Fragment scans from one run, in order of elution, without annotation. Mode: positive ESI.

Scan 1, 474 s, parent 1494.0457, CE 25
184.0727,100% / 756.5513,25% / 575.5010,9% /
86.0967,3%

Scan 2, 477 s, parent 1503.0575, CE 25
184.0729,100% / 756.5522,12% / 757.5547,11% /
185.0762,7% / 86.0968,3%

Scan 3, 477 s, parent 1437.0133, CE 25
184.0728,100% / 756.5510,21% / 86.0968,3%

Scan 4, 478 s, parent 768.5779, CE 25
184.0729,100% / 88.1124,88% / 86.0968,4% /
119.0854,3%

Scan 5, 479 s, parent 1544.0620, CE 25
184.0728,100% / 782.5673,22% / 86.0967,3%

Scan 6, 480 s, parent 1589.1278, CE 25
184.0727,100% / 806.5648,7% / 807.5698,6% /
185.0760,6% / 782.5675,6% / 783.5707,5% /
86.0967,5% / 1589.1292,4%

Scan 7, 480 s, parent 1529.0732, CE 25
184.0728,100% / 782.5674,20% / 86.0968,3%

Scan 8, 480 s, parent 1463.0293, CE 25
184.0729,100% / 782.5654,21% / 86.0966,3%

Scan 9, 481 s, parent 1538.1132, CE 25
184.0728,100% / 185.0760,6% / 756.5521,6% /
783.5712,6% / 782.5678,6% / 757.5553,6% /
86.0968,4%

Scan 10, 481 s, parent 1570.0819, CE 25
184.0729,100% / 782.5677,13% / 783.5709,12% /
185.0763,6% / 86.0968,4%

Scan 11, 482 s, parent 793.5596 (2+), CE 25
184.0729,100% / 793.5536,11% / 576.5051,10% /
185.0763,10% / 804.5503,9% / 621.4830,8% /
604.5292,6% / 745.4769,5% / 86.0967,5% /
624.5065,5% / 502.3280,4% / 146.9813,4% /
782.5673,4% / 652.5319,2% / 805.5547,2% /
602.5266,2%

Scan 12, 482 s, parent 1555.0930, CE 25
184.0729,100% / 782.5673,20% / 805.5522,7% /
804.5496,6% / 86.0968,5% / 621.4848,5% /
146.9813,4% / 622.4877,4% / 745.4757,3% /
746.4780,2%

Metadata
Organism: Mus musculus
Acquired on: Thermo Q Exactive Plus Orbitrap
Sample: material: liver; genotype: wild type; method: positive mode, reversed phase C18; treatment: 24 h fasting, no NAC; chromatography: Reversed phase; ACQUITY UPLC CSH C18 (100 x 2.1mm,1.7um)
Project: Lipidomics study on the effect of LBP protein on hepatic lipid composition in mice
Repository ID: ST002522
